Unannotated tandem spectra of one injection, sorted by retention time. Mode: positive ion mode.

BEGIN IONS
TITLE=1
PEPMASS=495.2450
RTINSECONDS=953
128.0495 57
132.1086 68
158.1157 63
159.0727 66
173.1332 99
174.0637 57
182.0887 99
186.0727 57
199.1555 57
202.0973 57
203.1026 94
211.1824 61
213.1601 58
249.1602 104
258.0711 60
258.1447 63
259.1154 999
260.1196 108
323.2102 63
327.6785 63
359.6973 71
394.2209 58
END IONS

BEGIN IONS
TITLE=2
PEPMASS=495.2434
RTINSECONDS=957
110.0713 130
121.0849 92
129.1020 127
131.0157 72
139.0529 75
159.0980 81
172.0330 90
186.0946 72
187.0239 97
201.1214 127
212.0914 99
213.1416 79
219.0784 88
245.1186 83
249.1657 103
255.0759 77
259.1163 999
260.1187 241
261.1229 116
262.1205 90
311.2977 79
355.2113 79
END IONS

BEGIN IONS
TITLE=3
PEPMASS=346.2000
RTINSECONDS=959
98.1015 99
100.0778 89
102.0577 119
107.0616 89
110.0296 114
115.0927 87
120.0860 208
129.1040 94
130.0882 94
132.1052 99
139.0857 89
145.0179 92
166.0633 89
169.0753 999
170.0829 265
201.1151 225
215.1358 151
222.1278 89
227.1071 96
236.1080 92
251.2174 101
313.1208 297
END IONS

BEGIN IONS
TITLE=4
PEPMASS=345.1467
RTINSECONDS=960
97.0305 160
109.0312 115
111.1195 112
114.0621 109
130.0633 103
132.1030 186
136.0756 157
142.0292 175
148.0619 97
165.1135 103
166.0479 109
166.0903 97
169.0773 999
170.0788 146
175.0601 103
199.1107 109
201.1226 120
202.0919 106
247.1255 155
255.1267 109
313.1258 395
327.2180 103
END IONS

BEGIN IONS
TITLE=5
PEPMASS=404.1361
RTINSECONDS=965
115.0433 54
115.0927 52
117.9963 55
119.0348 97
129.0998 85
131.0475 52
136.0627 999
137.0662 124
169.0738 62
176.0713 160
183.1642 61
189.0754 52
201.1004 65
212.1377 51
213.0121 208
234.1186 55
249.1590 200
254.1204 55
290.0982 58
291.2107 52
299.1850 68
340.0228 58
END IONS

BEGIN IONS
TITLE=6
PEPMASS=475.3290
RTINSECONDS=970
120.0798 85
121.0891 87
128.0448 78
129.0983 161
149.0485 134
170.0475 76
201.1193 80
213.1222 132
218.1249 85
225.0635 85
228.1001 76
229.1203 92
229.1680 74
248.1243 92
249.1572 999
250.1614 221
267.1589 83
294.1558 83
303.0475 78
311.1391 101
380.1750 76
423.2433 76
END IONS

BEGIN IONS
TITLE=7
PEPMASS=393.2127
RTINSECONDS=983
120.0807 116
147.0878 77
149.0197 77
155.0364 87
186.0819 99
187.1462 87
194.1145 77
200.9507 79
211.1106 79
227.1369 79
229.0087 87
238.0836 79
267.0844 99
268.0444 79
282.0727 79
285.1013 84
286.1807 77
289.0587 101
300.1250 84
317.1550 94
365.2205 84
393.2131 999
END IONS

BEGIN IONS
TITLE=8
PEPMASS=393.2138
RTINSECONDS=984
112.0694 86
112.0925 88
129.1058 93
130.0700 99
143.1219 86
152.1100 86
158.9700 83
177.0133 106
183.1211 112
187.0592 96
198.1461 83
217.0395 83
223.1043 93
230.0456 93
242.1870 91
253.1508 99
257.0145 91
264.0759 86
272.1052 99
282.1419 96
306.0755 96
393.2112 999
END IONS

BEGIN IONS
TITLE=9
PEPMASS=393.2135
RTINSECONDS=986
100.0936 84
107.0892 101
114.0960 90
120.0799 153
121.0651 73
130.0480 73
130.0677 73
130.0836 86
132.0971 88
133.0661 90
136.0778 121
143.1123 90
149.0264 75
159.0869 101
244.1725 80
256.2750 80
304.1745 84
337.1271 82
349.1801 86
359.1401 75
364.2137 86
393.2138 999
END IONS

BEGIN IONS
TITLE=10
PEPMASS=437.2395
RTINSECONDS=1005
110.0796 91
112.0869 104
113.9728 112
120.0843 102
145.0609 96
160.0780 93
196.1070 91
201.0608 96
202.0634 99
219.2137 93
229.1547 99
230.1210 104
232.1444 93
238.1174 91
239.0916 120
246.1287 93
249.1718 93
299.0817 93
350.1784 99
419.2546 93
423.1907 93
437.2386 999
END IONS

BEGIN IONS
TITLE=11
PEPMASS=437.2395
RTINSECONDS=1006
127.0610 88
131.1068 93
141.0966 103
148.0474 105
169.1281 100
169.1462 80
175.1127 85
184.1511 93
188.0401 88
195.0583 95
229.0962 88
229.1524 145
233.0548 88
259.1240 80
299.1817 110
329.1695 83
384.2559 85
395.0829 85
395.1976 85
404.2383 83
435.2839 90
437.2361 999
END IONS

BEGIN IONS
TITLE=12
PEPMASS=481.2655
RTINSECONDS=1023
98.1013 95
120.0493 77
151.0615 82
157.1265 82
189.0505 80
197.0776 77
199.0655 90
211.0985 82
214.0979 90
215.1360 87
229.1584 172
241.1476 92
247.1189 90
259.1223 107
263.1002 80
281.1044 80
287.1202 92
310.0769 77
319.0425 77
368.1652 82
374.1480 80
481.2647 999
END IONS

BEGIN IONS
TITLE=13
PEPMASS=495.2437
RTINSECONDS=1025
120.0896 81
130.1039 74
136.0753 83
159.0927 78
183.1424 115
208.9735 70
213.1586 70
224.1334 78
225.1800 70
239.1436 74
246.1909 70
254.1517 83
259.1156 999
259.2228 85
260.1194 331
261.1547 72
267.1623 72
269.1430 81
320.1236 89
343.1698 85
346.1134 85
468.3076 76
END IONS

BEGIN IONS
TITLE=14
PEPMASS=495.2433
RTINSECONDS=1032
129.1033 80
145.0584 71
146.0569 83
213.1296 83
213.1645 71
221.1146 78
228.1453 83
232.1472 95
236.9735 76
240.1384 102
245.0871 73
259.0691 78
259.1159 999
260.1179 206
283.0825 104
291.0270 80
312.0348 85
316.2414 83
323.2244 73
338.1943 88
339.1279 80
413.1056 73
END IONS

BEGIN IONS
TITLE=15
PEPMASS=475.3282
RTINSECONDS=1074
120.0805 101
127.0474 90
131.0679 98
133.0890 90
143.1146 98
144.0945 90
154.9992 92
185.1701 110
197.1190 92
213.0455 115
223.0774 153
225.0667 136
251.0784 110
258.1894 104
263.1321 101
265.1436 115
305.1711 121
309.1459 104
326.2036 92
392.1458 92
438.3561 95
475.3295 999
END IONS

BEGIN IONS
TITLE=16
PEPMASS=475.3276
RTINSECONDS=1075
129.0691 82
153.1669 82
166.0862 73
182.0862 80
185.1753 80
187.1053 75
195.1248 73
200.1056 80
203.0743 98
217.1215 77
223.0656 75
241.0767 89
263.1411 180
265.0563 91
271.1411 77
293.0296 93
343.1591 84
405.1504 86
422.1436 91
432.1761 91
473.3198 121
475.3282 999
END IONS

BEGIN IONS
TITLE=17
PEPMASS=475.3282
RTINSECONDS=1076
120.0823 48
167.1211 44
171.1156 39
201.1256 40
207.0700 71
211.1420 41
221.1029 39
223.0686 73
226.0916 44
229.1140 40
229.1532 41
230.9002 40
243.0887 41
263.1403 139
264.1372 41
266.1099 40
329.1039 73
348.1671 49
362.9997 41
394.2169 40
447.2269 45
475.3263 999
END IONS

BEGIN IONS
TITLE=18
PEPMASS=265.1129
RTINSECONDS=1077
119.0531 64
120.9797 60
123.0718 58
124.0802 74
129.0328 60
141.0538 68
167.0590 157
181.0805 62
185.0729 121
191.0498 68
206.0838 999
207.0899 241
208.0948 94
215.1645 62
219.0924 352
220.0965 137
222.1163 62
232.0774 66
235.0876 64
236.0769 60
247.0859 334
248.0904 86
END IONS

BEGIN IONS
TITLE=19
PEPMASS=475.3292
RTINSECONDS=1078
121.0212 66
129.1051 49
136.1148 52
152.0289 51
183.1101 54
184.0913 51
186.0643 58
203.0542 54
207.0610 49
243.1350 49
246.0717 49
263.1461 87
264.1175 49
272.0096 51
294.1338 52
309.1071 52
373.1903 47
387.0955 66
393.1153 51
401.9687 49
473.5357 54
475.3273 999
END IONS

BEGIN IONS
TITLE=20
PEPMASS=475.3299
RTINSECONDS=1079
116.0656 46
129.1050 82
199.0148 45
201.1479 42
209.1316 50
223.0676 67
229.1558 42
230.1296 56
249.1305 53
267.0840 42
268.1429 41
283.0990 60
285.0975 62
297.0992 49
313.1319 42
326.1061 41
327.2208 42
386.1447 44
396.1305 42
406.1996 41
412.8626 56
475.3297 999
END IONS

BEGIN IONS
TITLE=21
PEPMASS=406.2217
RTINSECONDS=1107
133.0878 103
155.0957 111
178.1105 85
194.1172 85
196.0483 95
211.1014 87
212.1374 87
216.1316 85
217.0949 106
222.1512 106
229.1470 100
235.1151 98
252.1070 95
269.0778 87
287.1988 90
299.1227 90
312.1753 98
344.9485 95
347.0949 87
382.1756 87
403.9816 100
406.2189 999
END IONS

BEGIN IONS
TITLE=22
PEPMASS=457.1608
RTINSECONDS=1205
129.1095 54
167.0770 47
172.9601 48
179.0302 51
200.0883 62
204.0219 60
205.0860 49
206.1130 57
230.1567 57
233.0754 49
235.1179 45
245.0175 55
281.1107 45
308.1317 54
334.0868 51
339.1389 49
365.0998 65
366.1110 108
383.1200 96
384.1263 54
437.1649 51
457.1607 999
END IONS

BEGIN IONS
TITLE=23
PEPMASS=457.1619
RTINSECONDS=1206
121.0844 58
129.0980 50
152.1144 48
171.0370 55
207.0420 61
213.0681 47
230.1021 48
259.0428 64
267.0283 47
285.0467 48
287.0352 55
307.1299 55
313.1172 71
326.1882 47
337.0419 51
341.1192 50
342.0937 56
365.1159 82
383.1275 58
414.1848 47
439.1495 104
457.1641 999
END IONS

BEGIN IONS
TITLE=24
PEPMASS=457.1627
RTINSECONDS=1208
120.0831 59
135.0004 79
155.0434 50
161.0986 52
173.0830 64
190.0828 55
211.1068 53
212.0444 52
223.0056 59
224.1419 68
230.1053 107
238.0676 63
247.1246 57
312.0834 48
331.1223 50
339.1316 114
361.1061 59
365.1075 105
366.1155 61
384.1259 50
439.1164 48
457.1593 999
END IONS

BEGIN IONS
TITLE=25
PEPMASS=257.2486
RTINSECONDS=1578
95.0901 118
116.0460 135
120.0467 91
121.9528 88
123.0405 94
128.0647 129
131.0719 88
134.0588 91
144.0434 144
158.0578 273
159.0680 999
162.0508 217
167.0741 112
169.0807 94
172.0766 540
173.0880 91
175.0564 109
176.0742 100
186.0938 285
188.0691 141
200.1042 106
202.0824 100
END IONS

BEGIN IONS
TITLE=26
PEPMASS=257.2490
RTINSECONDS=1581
122.0608 42
144.0460 155
151.1127 43
158.0598 192
159.0683 999
162.0548 288
172.0773 270
175.0631 142
186.0904 276
198.0997 46
214.1178 60
228.1383 69
END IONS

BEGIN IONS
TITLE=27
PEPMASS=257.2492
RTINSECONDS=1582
130.0628 55
134.0614 42
144.0432 134
158.0589 64
159.0673 999
162.0556 163
172.0745 282
173.0840 95
175.0632 105
186.0903 252
200.1080 64
END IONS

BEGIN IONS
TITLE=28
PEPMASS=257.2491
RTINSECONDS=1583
116.0510 46
120.0518 57
130.0664 78
144.0433 107
158.0603 117
159.0680 999
162.0546 260
172.0748 339
173.0837 66
175.0646 94
176.0748 50
186.0930 464
198.0926 48
200.1093 84
214.1259 74
242.1521 59
END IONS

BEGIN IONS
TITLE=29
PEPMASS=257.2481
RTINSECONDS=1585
116.0488 52
144.0465 94
158.0607 173
159.0678 999
162.0553 160
172.0768 161
173.0832 65
175.0613 65
186.0909 362
200.1064 79
214.1258 86
242.1604 57
END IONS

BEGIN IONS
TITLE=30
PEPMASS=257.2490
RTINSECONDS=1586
94.0628 42
98.1011 50
120.0456 152
125.1237 50
130.0694 107
131.0698 42
144.0428 166
158.0610 241
159.0683 999
162.0573 270
165.1001 44
172.0774 147
173.0838 71
175.0655 107
186.0915 421
188.0830 42
200.1066 67
212.1096 42
214.1210 59
228.1418 40
237.2241 47
242.1521 62
END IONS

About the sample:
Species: Pseudomonas aeruginosa
Instrument: maXis
Preparation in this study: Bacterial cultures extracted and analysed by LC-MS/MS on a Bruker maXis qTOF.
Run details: genotype: phzF2 transposon insertion mutant; strain: PAO1 phzF2 transposon mutant
Dataset: Paeruginosa PAO1 - PhzF2 metabolomics
MassIVE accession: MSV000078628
